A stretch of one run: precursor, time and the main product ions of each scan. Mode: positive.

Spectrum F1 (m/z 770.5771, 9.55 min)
<peaks>
184.073(100.0),
290.248(39.6),
278.246(15.6),
590.514(13.4),
376.323(12.1),
591.514(10.0),
308.260(9.5),
572.502(8.5),
574.517(7.7),
273.221(7.6),
300.290(7.5),
291.243(6.6),
614.511(6.4),
573.508(6.2)
</peaks>

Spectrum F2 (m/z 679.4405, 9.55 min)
<peaks>
679.440(100.0),
239.092(54.7),
563.504(46.3),
677.430(42.0),
564.507(20.8),
385.305(17.2),
383.325(14.7),
677.496(14.0),
221.079(13.2),
619.417(12.2),
477.319(11.7),
313.165(10.9),
397.336(10.2),
193.084(9.2)
</peaks>

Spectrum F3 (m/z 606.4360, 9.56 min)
<peaks>
322.164(100.0),
276.160(35.1),
304.156(25.7),
434.291(21.9),
547.267(18.8),
323.168(17.9),
606.438(14.8),
548.267(7.6),
305.160(7.1),
216.136(6.6),
546.413(6.5),
277.166(6.5),
235.134(5.9),
435.294(5.5)
</peaks>

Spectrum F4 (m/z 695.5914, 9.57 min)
<peaks>
399.322(100.0),
577.512(87.4),
695.599(72.8),
262.253(52.1),
417.326(50.3),
693.492(44.8),
377.316(40.6),
693.445(40.5),
693.636(31.9),
395.332(28.7),
400.326(28.4),
578.523(26.9),
385.308(25.4),
597.480(22.1)
</peaks>

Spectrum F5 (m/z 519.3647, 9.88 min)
<peaks>
519.368(100.0),
407.242(33.6),
251.046(14.7),
307.107(13.5),
517.371(10.0),
363.178(9.0),
419.222(8.6),
408.253(7.9),
427.352(7.0),
461.357(7.0),
517.430(6.9),
249.105(6.8),
191.109(6.7),
250.143(6.5)
</peaks>

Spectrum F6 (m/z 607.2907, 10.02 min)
<peaks>
607.291(100.0),
547.274(36.7),
548.278(8.2),
605.590(6.5),
605.404(5.0),
261.220(4.9),
277.217(4.7),
460.231(4.5),
223.071(4.4),
327.289(4.3),
280.155(4.2),
520.237(4.2),
575.261(4.0),
519.241(3.9)
</peaks>

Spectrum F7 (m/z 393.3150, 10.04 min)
<peaks>
268.182(100.0),
267.174(83.8),
181.121(74.7),
269.191(70.8),
323.240(70.8),
255.173(50.7),
209.151(39.4),
335.294(32.4),
227.143(32.1),
195.157(29.5),
297.215(29.2),
360.273(26.6),
287.006(22.9),
247.241(22.2)
</peaks>

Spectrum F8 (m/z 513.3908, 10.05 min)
<peaks>
235.095(100.0),
513.389(13.8),
236.100(13.5),
237.150(8.7),
481.382(5.0),
173.130(4.9),
410.372(4.5),
244.133(4.0),
428.252(3.4),
341.075(3.4),
220.145(3.3),
228.171(3.3),
255.158(3.2),
486.492(3.2)
</peaks>

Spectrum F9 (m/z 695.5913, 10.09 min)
<peaks>
577.517(100.0),
578.519(79.9),
693.608(60.9),
695.591(38.5),
693.492(37.4),
417.331(32.2),
399.321(24.6),
413.337(24.0),
327.280(21.6),
335.314(21.3),
310.130(20.3),
400.313(18.8),
265.066(18.3),
363.293(17.9)
</peaks>

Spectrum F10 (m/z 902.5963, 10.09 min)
<peaks>
902.598(100.0),
593.276(22.3),
842.569(15.7),
843.567(11.2),
309.136(10.0),
533.255(8.7),
407.191(8.1),
900.588(8.0),
305.976(7.6),
594.275(7.0),
592.273(6.8),
389.179(6.5),
349.132(6.0),
886.547(5.4)
</peaks>

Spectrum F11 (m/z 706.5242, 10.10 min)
<peaks>
706.523(100.0),
594.400(54.1),
482.273(20.0),
563.506(18.2),
595.401(16.6),
589.518(12.0),
564.505(9.6),
352.137(8.9),
324.142(8.4),
306.128(6.8),
483.271(6.5),
596.406(6.5),
436.276(6.1),
309.202(5.7)
</peaks>

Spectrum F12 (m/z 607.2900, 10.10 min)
<peaks>
607.291(100.0),
547.271(28.8),
548.274(16.2),
531.255(7.8),
281.154(5.8),
548.314(5.5),
199.143(5.4),
239.069(5.3),
411.410(5.1),
324.339(4.6),
431.350(4.4),
181.123(4.3),
373.296(4.3),
439.277(4.3)
</peaks>

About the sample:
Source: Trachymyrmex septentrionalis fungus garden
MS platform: maXis
This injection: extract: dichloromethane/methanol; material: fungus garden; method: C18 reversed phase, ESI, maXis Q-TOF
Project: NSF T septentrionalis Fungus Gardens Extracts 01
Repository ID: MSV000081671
